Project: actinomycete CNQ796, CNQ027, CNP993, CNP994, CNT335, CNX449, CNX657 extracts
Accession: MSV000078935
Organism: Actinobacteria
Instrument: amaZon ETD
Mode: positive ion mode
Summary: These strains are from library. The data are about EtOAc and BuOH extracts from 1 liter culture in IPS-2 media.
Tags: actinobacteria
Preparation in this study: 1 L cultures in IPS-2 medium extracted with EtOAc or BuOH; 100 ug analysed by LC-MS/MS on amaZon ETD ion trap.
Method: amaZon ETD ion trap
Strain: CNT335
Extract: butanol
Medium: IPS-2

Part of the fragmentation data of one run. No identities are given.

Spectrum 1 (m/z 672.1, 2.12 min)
226.8 162
315.1 164
361.4 214
371.1 207
400.9 133
409.9 147
410.9 570
416.8 238
420.8 158
421.3 217
485.3 212
489.5 133
515.1 181
535.4 158
536.8 514
555.0 359
602.6 378
604.7 999
605.5 552
605.9 185
612.9 179
632.9 209
634.6 127
635.4 134
645.1 424
654.9 403
664.8 148
670.1 160

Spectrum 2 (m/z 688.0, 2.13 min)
490.0 124
499.3 129
515.3 161
524.9 225
546.5 115
548.7 124
551.9 110
552.8 129
573.1 353
575.1 157
617.6 798
617.8 145
618.6 610
619.6 999
619.8 160
620.6 433
625.7 145
626.8 128
640.6 115
641.7 117
643.5 324
649.5 132
650.4 128
651.6 214
656.5 191
666.8 366
667.6 224
668.3 148

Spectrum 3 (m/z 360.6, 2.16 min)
159.1 290
217.0 147
219.1 79
223.0 73
227.0 999
227.3 88
233.0 658
233.2 113
234.9 277
235.2 100
244.0 283
247.1 126
248.3 54
262.6 98
263.3 105
269.4 59
287.5 170
289.2 103
292.1 303
293.3 97
302.1 87
302.9 55
313.8 55
322.1 95
331.4 142
341.3 56
349.1 62
360.8 74

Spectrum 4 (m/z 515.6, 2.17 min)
199.1 303
378.9 48
388.4 48
390.8 80
402.8 49
423.2 999
423.4 157
424.2 182
445.9 43
446.8 95
447.9 91
448.8 79
494.5 44
497.3 106

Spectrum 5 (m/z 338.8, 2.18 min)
240.4 48
254.4 55
268.4 45
303.4 819
303.7 145
304.4 168
321.4 999
321.7 163
322.3 162

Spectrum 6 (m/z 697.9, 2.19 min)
360.4 999
360.6 157
361.3 198
361.6 46
631.6 41

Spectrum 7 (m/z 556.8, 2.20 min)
217.0 50
227.1 82
352.9 235
354.9 65
363.0 97
420.9 999
421.9 78
422.9 161
430.9 228
488.8 195

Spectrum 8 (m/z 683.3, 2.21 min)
342.9 79
344.9 84
352.9 131
410.8 441
412.8 353
420.9 401
422.9 230
478.9 221
480.8 165
488.9 111
496.5 75
546.8 825
548.4 112
548.8 259
556.9 162
559.0 86
614.8 999
615.5 349
616.8 190
617.6 80
625.4 96
635.3 85
641.3 125
645.5 89
647.8 103
660.4 176
665.9 119
668.4 80

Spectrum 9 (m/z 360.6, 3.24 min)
159.2 215
159.6 90
176.3 69
217.1 52
223.0 45
227.1 999
227.3 600
233.0 60
235.0 102
241.0 158
246.4 85
287.1 141
290.9 127
300.6 390
301.3 65
325.1 160
336.0 55
340.9 97
341.4 57
350.3 65

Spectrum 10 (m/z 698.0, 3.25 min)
360.4 999
360.7 101
361.4 242
559.8 47
560.9 43
562.9 48
652.9 48

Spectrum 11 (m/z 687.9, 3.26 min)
349.0 162
400.8 134
414.8 232
416.8 168
422.9 337
441.3 143
488.9 168
515.1 249
516.3 134
545.5 416
549.8 441
550.8 754
551.0 146
551.7 217
552.7 113
553.8 161
558.8 164
589.5 174
616.8 148
617.7 558
617.9 173
618.8 999
619.6 872
620.8 506
621.1 140
643.5 291
644.6 340
669.4 454

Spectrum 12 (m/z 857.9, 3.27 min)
492.8 493
573.5 276
584.8 145
654.8 44
664.5 90
706.8 268
718.8 120
720.0 361
720.9 518
788.1 226
789.5 281
790.4 970
790.8 677
810.5 316
811.8 436
813.8 342
822.6 999
839.8 105

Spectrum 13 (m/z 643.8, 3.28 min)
227.0 286
361.4 243
370.7 163
392.8 164
423.2 218
438.0 209
439.9 232
448.8 188
469.0 195
488.9 171
505.9 212
507.1 576
507.8 342
508.8 158
515.2 999
516.2 899
516.7 171
517.2 223
518.8 254
572.8 229
574.0 381
574.7 737
575.4 238
575.8 161
576.7 839
614.8 165
629.5 162
633.9 219

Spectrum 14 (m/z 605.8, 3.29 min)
217.0 110
219.0 42
227.0 65
342.8 135
344.9 45
352.9 157
400.8 265
402.8 242
410.8 441
411.1 44
412.8 206
413.1 45
420.9 112
430.9 41
468.8 414
469.1 54
470.8 400
478.9 353
479.2 56
480.8 143
488.9 46
535.9 44
536.8 999
537.2 57
537.7 120
538.8 618
539.3 77
539.7 48

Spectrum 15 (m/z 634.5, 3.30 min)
227.0 97
295.1 55
363.0 438
363.9 48
430.9 637
431.2 61
431.9 81
432.9 41
496.7 45
497.8 44
498.9 999
499.2 56
499.9 69
506.8 56
508.7 47
515.3 342
516.2 97
564.9 101
565.8 75
566.9 403
585.4 52

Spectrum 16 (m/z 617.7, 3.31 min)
217.0 79
227.1 83
344.9 87
353.0 71
354.9 130
412.8 490
414.8 169
420.9 221
421.7 75
422.8 282
479.7 81
480.8 790
482.8 121
488.9 224
489.8 119
490.8 251
493.0 79
501.2 82
547.9 138
548.8 999
549.0 91
549.8 85
550.8 194
568.5 76
571.7 66
582.8 122
589.0 78
605.7 88

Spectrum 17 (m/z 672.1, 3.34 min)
331.0 189
333.3 177
349.1 264
400.7 398
410.8 382
416.6 218
420.8 248
468.8 202
478.5 182
534.8 415
536.8 660
538.7 182
546.9 548
602.6 268
603.7 397
604.8 999
605.6 874
620.9 219
624.7 208
626.1 572
635.3 229
650.6 376
654.3 167
654.8 259
655.3 342
656.4 174
657.4 209
670.0 451

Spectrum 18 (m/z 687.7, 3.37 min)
331.0 646
339.3 184
349.0 762
423.0 228
490.9 205
515.3 757
533.4 714
545.5 204
546.4 217
550.8 622
560.7 249
573.2 482
574.1 204
595.2 199
617.8 437
618.8 758
619.6 398
620.6 359
631.1 247
642.7 197
643.3 377
644.5 473
650.6 251
651.2 183
667.3 237
667.8 218
669.3 999
670.3 619

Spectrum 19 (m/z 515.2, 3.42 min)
199.1 240
423.2 999
423.5 77
424.2 230
443.3 55
446.9 55
495.3 45
496.6 93
497.3 128

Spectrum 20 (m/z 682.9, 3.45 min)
289.1 190
412.6 266
431.0 314
500.8 425
523.5 269
543.9 209
565.2 411
566.6 460
591.0 287
593.3 242
594.3 233
597.3 394
614.8 370
617.5 190
635.4 219
641.3 999
645.6 298
646.1 201
646.9 203
652.1 218
654.4 205
655.0 246
655.6 250
663.5 544
664.5 460
666.6 197
667.4 345
669.5 227

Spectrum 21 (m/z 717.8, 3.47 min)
361.9 228
368.3 180
381.0 116
562.9 115
577.6 146
608.1 158
618.8 186
622.0 307
624.3 145
626.2 790
627.1 407
648.6 120
659.0 146
662.0 185
670.7 196
673.8 142
690.5 131
692.7 203
694.6 114
695.5 149
696.5 207
697.6 163
698.2 621
699.2 228
700.3 999
702.4 117
703.8 189
709.0 131

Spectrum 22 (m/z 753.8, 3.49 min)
398.3 107
512.3 90
545.8 146
546.3 191
547.8 63
554.8 999
555.3 657
555.8 139
556.4 102
588.9 142
589.4 108
607.3 92
619.3 68
631.4 69
675.4 152
676.5 98
700.3 61
720.4 77
722.3 56
726.4 71
730.2 60
735.5 104
736.0 148
736.5 68
744.5 416
745.0 309
745.4 113
746.0 56

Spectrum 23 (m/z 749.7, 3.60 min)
504.4 242
506.3 345
518.5 507
520.4 558
534.5 229
537.6 999
538.4 368
546.3 272
548.8 792
555.9 458
556.8 253
558.8 292
608.6 267
640.9 331
663.5 291
675.5 236
687.4 224
718.1 279
729.0 250
731.4 491
731.9 334
736.4 300
738.5 713
739.5 531
741.0 314
741.9 535
743.0 220
749.6 513

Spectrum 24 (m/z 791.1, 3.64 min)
427.5 465
466.4 656
556.5 334
606.4 548
623.4 315
641.9 438
669.5 439
678.7 319
706.9 420
709.8 518
717.5 377
744.5 608
745.0 419
746.6 354
752.4 723
752.9 613
753.6 293
754.4 347
757.6 488
761.5 358
765.8 304
766.8 582
767.3 813
769.0 396
772.3 496
773.5 999
774.4 487
776.5 501

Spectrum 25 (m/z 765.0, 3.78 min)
380.4 255
411.1 293
442.1 271
534.4 999
564.9 335
565.8 548
566.9 307
603.3 373
620.8 295
658.9 296
690.3 260
706.5 443
707.9 305
715.0 247
729.4 262
729.9 545
730.3 356
733.5 525
734.0 347
739.0 227
745.2 567
745.5 387
747.3 411
747.8 270
749.4 375
752.4 255
753.3 391
755.9 759

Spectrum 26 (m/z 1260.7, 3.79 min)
780.4 182
878.1 56
1041.1 76
1145.8 200
1152.3 272
1153.4 212
1188.6 288
1198.1 63
1203.9 370
1204.6 202
1211.1 72
1220.4 73
1223.1 57
1242.3 175
1258.1 999

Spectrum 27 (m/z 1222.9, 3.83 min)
716.0 22
878.1 112
879.1 15
1040.2 270
1041.2 60
1222.9 999
1223.2 370

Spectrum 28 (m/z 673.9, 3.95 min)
493.1 534
509.8 361
535.6 359
544.6 232
545.9 573
557.8 324
561.3 251
572.8 390
574.6 224
586.6 256
600.9 292
601.6 432
627.3 244
628.5 425
629.7 420
631.5 672
634.6 373
637.7 572
638.7 847
644.8 422
645.2 326
654.5 293
655.5 999
656.0 819
656.6 232
657.6 333
661.4 600
665.3 942

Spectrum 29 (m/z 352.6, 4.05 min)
217.3 47
226.1 40
251.0 45
260.4 44
266.3 49
299.1 71
329.3 999
330.3 218
330.8 114
331.4 45
333.2 44
335.3 64
340.3 50
340.7 80

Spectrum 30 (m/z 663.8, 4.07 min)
265.9 42
332.1 62
495.3 373
496.3 115
497.3 44
546.6 41
551.4 999
551.6 46
552.3 305
552.5 45
553.4 66
570.3 59
601.8 93
606.4 104
607.4 463
607.6 79
608.5 275
608.6 53
627.5 90
629.0 56
633.3 42
639.5 93
644.7 88
645.6 45
647.4 120

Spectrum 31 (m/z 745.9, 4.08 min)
398.4 349
404.1 270
409.1 308
423.2 300
456.3 310
478.4 435
493.3 486
495.2 322
506.1 454
547.8 785
548.2 450
548.8 401
554.8 735
555.3 999
572.4 303
591.4 283
623.9 361
652.4 401
661.5 461
674.5 362
676.4 416
677.5 921
678.7 379
728.5 454
730.1 637
732.0 375
733.5 275
736.9 314

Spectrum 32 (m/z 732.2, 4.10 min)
428.4 255
487.6 281
529.3 357
532.9 259
537.3 360
540.9 284
549.4 240
574.3 270
577.3 272
595.8 405
600.3 335
608.4 324
627.9 371
639.3 999
647.8 256
674.8 237
680.1 446
691.7 565
693.6 292
694.6 430
695.4 337
696.0 297
708.4 334
712.6 419
713.6 278
714.6 596
715.9 242
722.9 817

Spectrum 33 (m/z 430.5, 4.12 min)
209.1 112
230.1 118
239.3 108
261.3 120
275.3 113
286.2 112
297.6 119
318.9 172
321.0 169
337.1 111
353.5 258
357.3 137
359.0 154
382.9 116
388.7 177
393.4 204
393.8 245
395.4 543
397.5 117
405.8 207
408.8 175
411.4 636
411.7 261
412.3 179
413.3 999
413.6 159
414.3 429
422.5 122

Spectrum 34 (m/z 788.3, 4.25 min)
400.2 201
406.1 439
569.8 209
577.8 278
581.2 190
588.3 265
596.9 402
659.1 319
671.6 313
672.1 436
675.5 452
679.3 315
686.5 308
697.9 236
705.8 999
714.5 246
727.4 269
737.8 376
742.8 261
750.4 255
751.5 912
767.3 266
769.7 770
770.6 544
771.4 237
777.4 296
777.8 507
780.1 838

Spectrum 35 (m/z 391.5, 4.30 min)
149.3 829
167.3 248
199.4 124
203.1 164
261.4 138
279.3 999
282.9 174
285.0 160
307.9 149
316.3 205
321.9 246
330.4 172
331.9 125
334.3 128
343.5 152
345.2 275
345.9 346
348.8 154
351.9 249
366.0 372
367.9 343
372.7 330
373.8 181
375.0 210
377.4 126
378.3 250
379.8 403
391.8 348

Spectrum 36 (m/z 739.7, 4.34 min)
285.1 325
371.3 344
384.3 617
429.0 418
539.8 463
547.8 675
554.8 332
555.8 259
581.8 286
588.9 280
603.0 257
627.8 401
654.0 312
654.6 429
658.0 251
673.0 392
681.4 529
685.1 495
701.6 539
709.3 375
719.6 242
721.0 347
721.5 521
722.4 999
727.6 349
728.5 436
730.0 618
730.5 702

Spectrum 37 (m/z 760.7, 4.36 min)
488.3 148
565.0 310
573.6 203
587.8 449
595.9 235
599.9 222
626.1 157
646.9 203
658.8 209
660.6 222
664.9 231
669.0 228
690.5 172
695.5 185
700.3 200
703.3 836
706.5 175
722.8 426
723.6 500
732.9 458
736.9 189
743.5 999
743.9 144
744.7 203
745.5 194
746.4 154
750.3 186
752.9 235

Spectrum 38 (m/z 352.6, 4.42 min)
329.4 999
329.6 52
330.3 230
330.6 133
334.8 47
335.3 47

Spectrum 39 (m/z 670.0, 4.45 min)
341.9 254
361.9 327
431.1 522
441.6 252
446.1 315
462.1 298
491.0 282
525.0 257
535.6 431
542.8 256
552.9 290
554.7 494
564.8 419
580.0 518
614.9 831
622.5 337
625.3 279
626.8 270
628.5 449
630.7 362
632.4 581
633.6 604
639.4 295
640.4 282
651.9 287
652.7 999
659.8 438
660.1 269

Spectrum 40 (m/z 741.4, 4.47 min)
299.1 461
300.1 999
301.1 396
325.1 303
345.0 319
359.2 566
429.1 814
430.1 603
457.8 313
503.1 947
503.4 255
644.9 248
651.9 247
657.1 294
670.6 325
679.5 425
683.0 883
685.8 415
686.6 263
697.3 271
705.7 263
716.5 250
718.4 249
721.5 896
722.6 531
723.2 254
724.3 396
730.5 536

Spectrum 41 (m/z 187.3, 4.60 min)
109.6 42
115.4 603
125.3 116
127.5 399
127.8 132
129.2 151
129.6 68
136.2 502
136.5 42
143.2 207
144.1 153
144.6 50
146.2 368
152.4 56
154.2 107
159.2 335
160.2 63
164.2 999
164.4 110
164.9 52
168.2 142
169.3 563
172.3 69
182.1 112

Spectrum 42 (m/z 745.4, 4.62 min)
246.1 203
267.0 445
301.0 313
429.1 240
431.1 745
495.2 250
504.1 352
505.2 315
509.5 259
530.0 225
562.7 385
577.7 206
591.4 280
647.3 283
659.5 490
661.6 241
662.5 376
663.5 345
664.7 604
672.8 208
677.5 999
678.6 385
725.5 407
729.3 223
729.7 255
731.5 344
732.9 318
733.4 241

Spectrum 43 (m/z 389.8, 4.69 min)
149.2 889
167.4 98
219.4 123
242.9 126
277.0 133
279.2 396
280.0 112
295.9 147
301.1 230
313.8 169
322.9 101
347.7 172
353.9 260
359.1 113
360.9 144
362.3 145
367.9 173
368.5 170
368.8 105
370.2 205
370.7 337
371.1 173
371.6 260
372.1 201
373.0 999
373.9 321
374.9 331
378.1 143

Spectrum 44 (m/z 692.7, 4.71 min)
394.6 402
486.0 365
500.9 485
527.9 319
542.9 282
574.3 727
575.7 603
578.9 600
580.9 452
587.4 502
602.1 282
606.7 593
623.9 609
632.9 381
637.7 371
645.4 749
646.3 558
648.5 453
650.4 381
650.8 315
655.9 999
658.3 285
665.5 581
674.7 516
675.4 346
676.1 541
681.8 478
685.9 517

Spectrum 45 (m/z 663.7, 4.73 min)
479.9 54
495.3 719
495.5 110
496.3 122
509.6 48
541.8 60
551.4 988
551.6 68
552.4 499
552.8 119
553.4 130
562.5 72
568.4 68
580.9 49
599.8 100
607.4 999
607.6 268
608.4 377
609.4 75
616.8 77
625.9 83
626.4 71
627.7 84
637.6 53
643.9 71
645.0 50
646.9 78
660.6 60

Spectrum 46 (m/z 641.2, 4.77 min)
380.1 469
396.1 831
436.0 474
456.0 363
472.0 530
482.9 888
509.0 542
513.1 511
518.0 387
531.8 316
538.1 311
555.3 343
555.8 427
564.9 326
578.3 883
580.9 475
581.8 423
585.4 335
600.9 284
601.6 666
604.1 720
604.8 529
619.1 661
621.8 356
622.8 967
623.5 409
624.1 380
632.0 999

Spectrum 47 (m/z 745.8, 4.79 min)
255.1 371
261.1 307
339.0 363
493.3 497
494.3 282
505.9 413
529.8 408
554.8 444
574.0 294
591.5 523
593.4 494
612.2 310
661.6 610
662.5 999
663.5 851
665.6 719
671.5 293
677.6 937
678.1 320
682.9 391
695.0 521
696.6 330
698.4 311
724.8 285
725.7 341
728.1 407
731.7 545
736.6 453

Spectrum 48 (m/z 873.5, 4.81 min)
498.1 814
545.1 206
643.9 416
670.8 150
692.8 381
721.9 412
740.5 287
750.4 999
751.6 265
775.8 687
779.2 117
782.8 136
783.0 305
784.2 137
810.6 501
813.5 143
815.6 217
817.8 692
818.3 343
819.6 648
824.8 195
825.6 109
828.6 245
835.8 714
836.6 439
837.1 128
853.6 585
856.9 513

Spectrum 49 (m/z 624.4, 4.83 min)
419.0 447
424.6 679
431.3 999
461.0 283
491.4 354
500.4 265
502.8 307
509.0 282
518.8 325
527.3 778
529.5 584
537.0 649
552.4 404
566.5 617
570.8 464
577.8 295
586.8 666
591.1 735
593.4 475
597.8 424
601.7 521
604.7 325
605.7 300
606.3 360
606.7 320
608.5 333
614.3 608
616.4 488

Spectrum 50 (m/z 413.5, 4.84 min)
202.4 100
215.3 109
239.3 108
255.4 156
269.3 134
283.3 91
287.0 121
298.8 147
300.3 175
301.3 307
313.2 89
314.0 86
315.4 129
329.2 155
343.4 95
353.2 101
366.1 109
376.4 131
377.6 146
383.9 89
385.1 172
388.3 161
391.4 151
394.0 188
395.3 999
395.6 320
396.3 342
397.2 602

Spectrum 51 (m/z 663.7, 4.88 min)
495.3 330
496.3 342
497.4 74
507.8 56
511.9 42
519.3 41
551.4 990
552.4 341
553.4 44
571.0 63
578.5 59
593.9 67
596.0 82
603.3 42
607.4 999
607.6 144
608.4 363
615.7 66
634.6 98
640.1 44
640.6 120
643.7 202
644.6 111
645.3 149
647.4 48
653.6 111
